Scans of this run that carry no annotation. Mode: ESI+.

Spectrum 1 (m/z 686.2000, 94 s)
Mz:281.1206; y:42,
Mz:341.1036; y:142,
Mz:342.0417; y:64,
Mz:343.0538; y:79,
Mz:355.1614; y:182,
Mz:356.0739; y:73,
Mz:357.1024; y:80,
Mz:429.0595; y:410,
Mz:430.1465; y:324,
Mz:431.0907; y:999,
Mz:642.3556; y:54,
Mz:644.3737; y:62,
Mz:650.3558; y:68,
Mz:659.4399; y:89,
Mz:668.6591; y:269,
Mz:669.5363; y:132,
Mz:674.3701; y:740,
Mz:677.6699; y:48

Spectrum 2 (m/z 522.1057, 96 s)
Mz:201.1375; y:41,
Mz:285.2118; y:41,
Mz:462.7477; y:86,
Mz:476.1723; y:41,
Mz:478.1541; y:110,
Mz:483.1656; y:45,
Mz:486.4114; y:66,
Mz:494.5834; y:53,
Mz:500.0486; y:75,
Mz:503.3128; y:449,
Mz:504.3089; y:858,
Mz:505.1493; y:999,
Mz:506.1204; y:77,
Mz:507.0020; y:76,
Mz:509.3267; y:59,
Mz:512.5358; y:133,
Mz:513.3817; y:140,
Mz:514.2480; y:53

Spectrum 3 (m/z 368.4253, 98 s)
Mz:119.9002; y:7,
Mz:128.9524; y:10,
Mz:164.9574; y:13,
Mz:166.9573; y:13,
Mz:174.0996; y:5,
Mz:198.0633; y:9,
Mz:216.1199; y:6,
Mz:239.8130; y:64,
Mz:241.8123; y:41,
Mz:327.0779; y:128,
Mz:341.0899; y:17,
Mz:350.0907; y:19,
Mz:368.4242; y:999

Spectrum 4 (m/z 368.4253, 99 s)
Mz:139.1382; y:55,
Mz:146.9507; y:163,
Mz:226.2041; y:54,
Mz:236.1292; y:61,
Mz:281.0165; y:400,
Mz:296.0685; y:57,
Mz:297.3374; y:59,
Mz:299.0735; y:57,
Mz:308.0371; y:53,
Mz:310.2362; y:56,
Mz:324.1971; y:200,
Mz:326.9926; y:707,
Mz:332.2105; y:87,
Mz:333.3044; y:116,
Mz:340.3241; y:100,
Mz:341.3145; y:195,
Mz:350.2443; y:999,
Mz:351.2047; y:563

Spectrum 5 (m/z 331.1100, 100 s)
Mz:98.9842; y:309,
Mz:108.0444; y:999,
Mz:108.9042; y:61,
Mz:176.9891; y:43,
Mz:238.0500; y:108,
Mz:243.8120; y:179,
Mz:331.1053; y:464

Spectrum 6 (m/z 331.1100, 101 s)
Mz:108.0677; y:220,
Mz:174.8221; y:40,
Mz:176.9919; y:115,
Mz:252.9115; y:999,
Mz:253.8744; y:40,
Mz:254.9450; y:517,
Mz:285.1635; y:55,
Mz:295.1798; y:46,
Mz:303.0935; y:44,
Mz:312.2626; y:154,
Mz:313.1603; y:578,
Mz:314.1589; y:67

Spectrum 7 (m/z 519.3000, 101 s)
Mz:161.0273; y:14,
Mz:182.1906; y:59,
Mz:197.0893; y:14,
Mz:213.0551; y:14,
Mz:244.0384; y:15,
Mz:246.0370; y:60,
Mz:283.0396; y:13,
Mz:294.0468; y:12,
Mz:460.9510; y:30,
Mz:471.3235; y:14,
Mz:519.2944; y:999

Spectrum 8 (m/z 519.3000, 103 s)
Mz:281.0337; y:165,
Mz:389.3029; y:87,
Mz:432.3198; y:89,
Mz:459.3993; y:113,
Mz:460.3234; y:150,
Mz:465.2808; y:94,
Mz:475.2603; y:242,
Mz:483.1802; y:124,
Mz:484.2600; y:147,
Mz:491.8781; y:78,
Mz:497.2657; y:123,
Mz:501.3499; y:999,
Mz:502.2733; y:503,
Mz:503.1229; y:402,
Mz:506.0717; y:77,
Mz:507.4859; y:321,
Mz:510.5451; y:789,
Mz:513.0356; y:99

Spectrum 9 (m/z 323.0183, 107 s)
Mz:186.8572; y:66,
Mz:193.1231; y:43,
Mz:210.9285; y:40,
Mz:221.1059; y:95,
Mz:263.1578; y:48,
Mz:279.1809; y:69,
Mz:281.2127; y:53,
Mz:281.9100; y:51,
Mz:287.1054; y:110,
Mz:288.0807; y:181,
Mz:304.2857; y:233,
Mz:305.1919; y:999,
Mz:306.1212; y:202,
Mz:313.2844; y:42

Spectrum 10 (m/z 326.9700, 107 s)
Mz:98.9842; y:999,
Mz:174.9919; y:243,
Mz:191.9933; y:49,
Mz:233.0354; y:49,
Mz:239.8127; y:257,
Mz:241.8121; y:184,
Mz:267.2687; y:45,
Mz:308.0611; y:56

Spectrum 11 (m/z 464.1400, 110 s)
Mz:99.0906; y:326,
Mz:168.1404; y:287,
Mz:219.8112; y:261,
Mz:236.7462; y:254,
Mz:241.8121; y:866,
Mz:249.8820; y:277,
Mz:290.2325; y:275,
Mz:322.6733; y:243,
Mz:327.9052; y:228,
Mz:389.0510; y:245,
Mz:404.9396; y:999,
Mz:445.9994; y:371

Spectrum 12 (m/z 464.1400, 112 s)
Mz:340.8017; y:48,
Mz:404.0651; y:48,
Mz:420.1362; y:71,
Mz:422.1563; y:43,
Mz:429.4075; y:59,
Mz:431.3065; y:63,
Mz:438.2293; y:65,
Mz:441.9834; y:77,
Mz:443.2754; y:44,
Mz:446.2327; y:605,
Mz:447.1882; y:999,
Mz:455.0309; y:105,
Mz:456.0945; y:69

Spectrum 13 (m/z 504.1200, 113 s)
Mz:281.0242; y:135,
Mz:282.1029; y:189,
Mz:341.0668; y:82,
Mz:417.0771; y:82,
Mz:443.1093; y:82,
Mz:459.3655; y:110,
Mz:460.3221; y:139,
Mz:468.2773; y:99,
Mz:469.2607; y:143,
Mz:485.3829; y:236,
Mz:486.2125; y:464,
Mz:487.2192; y:646,
Mz:492.2350; y:149,
Mz:492.8629; y:403,
Mz:494.7931; y:325,
Mz:495.7708; y:376,
Mz:496.4755; y:81,
Mz:504.1175; y:999

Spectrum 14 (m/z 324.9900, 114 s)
Mz:164.9597; y:5,
Mz:191.9941; y:17,
Mz:239.8131; y:36,
Mz:241.8116; y:11,
Mz:252.0374; y:11,
Mz:263.0924; y:25,
Mz:281.1029; y:20,
Mz:296.0260; y:14,
Mz:297.0074; y:13,
Mz:307.0822; y:15,
Mz:313.0032; y:15,
Mz:324.9862; y:999

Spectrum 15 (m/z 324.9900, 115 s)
Mz:199.1057; y:56,
Mz:211.1386; y:46,
Mz:213.1264; y:44,
Mz:251.2709; y:42,
Mz:269.1534; y:78,
Mz:273.1510; y:72,
Mz:279.2321; y:67,
Mz:281.1400; y:107,
Mz:283.0664; y:84,
Mz:283.9673; y:67,
Mz:289.2445; y:153,
Mz:290.2878; y:107,
Mz:297.1604; y:50,
Mz:306.1723; y:82,
Mz:307.1674; y:999,
Mz:308.1318; y:268

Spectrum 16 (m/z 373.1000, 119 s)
Mz:111.0443; y:58,
Mz:187.0963; y:114,
Mz:200.0960; y:66,
Mz:239.8121; y:174,
Mz:255.2318; y:85,
Mz:283.2632; y:999,
Mz:284.2658; y:215,
Mz:285.0104; y:48,
Mz:286.0128; y:44,
Mz:287.0064; y:261,
Mz:311.2942; y:49

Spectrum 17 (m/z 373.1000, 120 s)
Mz:283.3087; y:136,
Mz:284.2878; y:47,
Mz:354.9724; y:161,
Mz:356.0815; y:55,
Mz:357.0762; y:999

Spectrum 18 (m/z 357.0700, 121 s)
Mz:91.0576; y:143,
Mz:93.0540; y:47,
Mz:106.9045; y:125,
Mz:108.0445; y:260,
Mz:268.9972; y:41,
Mz:270.9752; y:45,
Mz:285.0093; y:300,
Mz:286.0097; y:178,
Mz:287.0068; y:999,
Mz:329.8752; y:47,
Mz:357.0665; y:912

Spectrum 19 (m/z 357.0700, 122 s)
Mz:115.0127; y:107,
Mz:227.0915; y:109,
Mz:245.0265; y:275,
Mz:254.2442; y:97,
Mz:265.3062; y:165,
Mz:267.1422; y:90,
Mz:268.1013; y:98,
Mz:269.0614; y:301,
Mz:283.2218; y:74,
Mz:285.0099; y:74,
Mz:287.1322; y:79,
Mz:315.1489; y:87,
Mz:321.3093; y:126,
Mz:327.1389; y:224,
Mz:329.2691; y:82,
Mz:339.1628; y:999,
Mz:340.1382; y:285,
Mz:348.1266; y:81

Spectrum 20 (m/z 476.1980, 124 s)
Mz:238.1301; y:41,
Mz:369.0936; y:105,
Mz:440.9219; y:70,
Mz:457.2772; y:41,
Mz:458.1678; y:149,
Mz:459.1904; y:999,
Mz:467.2803; y:50

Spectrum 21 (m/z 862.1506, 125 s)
Mz:762.1367; y:74,
Mz:809.0906; y:172,
Mz:821.6717; y:71,
Mz:822.4049; y:44,
Mz:827.2173; y:886,
Mz:835.0491; y:100,
Mz:840.9896; y:53,
Mz:844.5439; y:328,
Mz:845.1853; y:999,
Mz:845.9475; y:101

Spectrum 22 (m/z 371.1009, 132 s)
Mz:91.0574; y:136,
Mz:128.9539; y:49,
Mz:129.0544; y:40,
Mz:133.0862; y:50,
Mz:149.0452; y:49,
Mz:268.2627; y:53,
Mz:268.9789; y:83,
Mz:285.0094; y:999,
Mz:299.0607; y:80,
Mz:325.3295; y:47,
Mz:355.0696; y:408,
Mz:371.0968; y:59

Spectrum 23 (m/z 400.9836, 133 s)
Mz:106.1044; y:6,
Mz:128.9543; y:9,
Mz:281.2489; y:6,
Mz:283.2631; y:125,
Mz:284.2673; y:26,
Mz:295.6769; y:5,
Mz:311.2945; y:128,
Mz:312.2979; y:23,
Mz:323.1125; y:6,
Mz:382.4051; y:8,
Mz:383.0670; y:5,
Mz:383.3273; y:9,
Mz:384.9521; y:9,
Mz:385.0745; y:6,
Mz:400.9839; y:999

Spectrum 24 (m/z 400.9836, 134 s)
Mz:177.2020; y:62,
Mz:199.0956; y:91,
Mz:200.1881; y:72,
Mz:281.3423; y:118,
Mz:283.2512; y:674,
Mz:284.3565; y:187,
Mz:299.2548; y:232,
Mz:300.2262; y:512,
Mz:301.1451; y:134,
Mz:311.2756; y:999,
Mz:341.2807; y:79,
Mz:355.3720; y:83,
Mz:357.2340; y:105,
Mz:365.4171; y:67,
Mz:383.3159; y:788,
Mz:384.2140; y:267,
Mz:385.9665; y:451,
Mz:391.6667; y:68

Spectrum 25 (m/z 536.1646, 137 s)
Mz:149.0449; y:419,
Mz:167.0554; y:152,
Mz:221.0844; y:100,
Mz:223.0634; y:82,
Mz:239.0954; y:54,
Mz:281.0511; y:656,
Mz:299.0617; y:999,
Mz:341.0178; y:71,
Mz:344.9766; y:240,
Mz:359.0284; y:153,
Mz:415.0364; y:345,
Mz:520.9188; y:77

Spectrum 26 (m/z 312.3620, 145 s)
Mz:161.1414; y:58,
Mz:183.1921; y:82,
Mz:216.0589; y:55,
Mz:224.2061; y:51,
Mz:236.8090; y:108,
Mz:240.1479; y:66,
Mz:252.1302; y:78,
Mz:253.1852; y:80,
Mz:255.1549; y:65,
Mz:256.2048; y:143,
Mz:267.2227; y:89,
Mz:269.2532; y:52,
Mz:270.1085; y:45,
Mz:271.0450; y:197,
Mz:280.2150; y:68,
Mz:294.1589; y:999,
Mz:295.1653; y:581,
Mz:302.7913; y:52

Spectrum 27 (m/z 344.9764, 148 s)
Mz:115.0619; y:71,
Mz:130.8691; y:97,
Mz:156.8986; y:79,
Mz:204.1208; y:73,
Mz:255.2336; y:113,
Mz:283.2651; y:110,
Mz:291.7126; y:92,
Mz:317.0912; y:245,
Mz:326.0719; y:181,
Mz:327.0724; y:999,
Mz:327.2359; y:204,
Mz:328.9572; y:172,
Mz:344.9720; y:403

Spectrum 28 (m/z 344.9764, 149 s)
Mz:283.2326; y:45,
Mz:309.1799; y:68,
Mz:313.2583; y:40,
Mz:326.0959; y:138,
Mz:327.1160; y:999,
Mz:328.4058; y:116,
Mz:329.0268; y:134

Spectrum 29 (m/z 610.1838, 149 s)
Mz:149.0449; y:135,
Mz:167.0556; y:48,
Mz:221.0841; y:259,
Mz:239.0949; y:150,
Mz:281.0509; y:120,
Mz:285.0092; y:339,
Mz:299.0614; y:212,
Mz:344.9754; y:46,
Mz:355.0695; y:999,
Mz:400.9846; y:102,
Mz:415.0359; y:87,
Mz:418.9947; y:71

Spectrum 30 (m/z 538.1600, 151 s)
Mz:149.0448; y:818,
Mz:151.0417; y:233,
Mz:167.0553; y:252,
Mz:221.0848; y:136,
Mz:281.0509; y:552,
Mz:282.0518; y:204,
Mz:283.0479; y:686,
Mz:299.0615; y:819,
Mz:300.0620; y:340,
Mz:301.0586; y:999,
Mz:344.9768; y:214,
Mz:345.9746; y:143,
Mz:346.9739; y:464,
Mz:361.0260; y:170,
Mz:417.0323; y:153,
Mz:460.9512; y:358,
Mz:521.9186; y:463,
Mz:522.9161; y:334

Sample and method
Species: Homo sapiens
Instrument: LTQ Orbitrap Velos
Preparation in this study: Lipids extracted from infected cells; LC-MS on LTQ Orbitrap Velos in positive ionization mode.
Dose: MOI 5
Treatment: icSARS-CoV delta ORF6 mutant infection
Strain: 2B4
Material: cells
Time: 48 h post-infection
Method: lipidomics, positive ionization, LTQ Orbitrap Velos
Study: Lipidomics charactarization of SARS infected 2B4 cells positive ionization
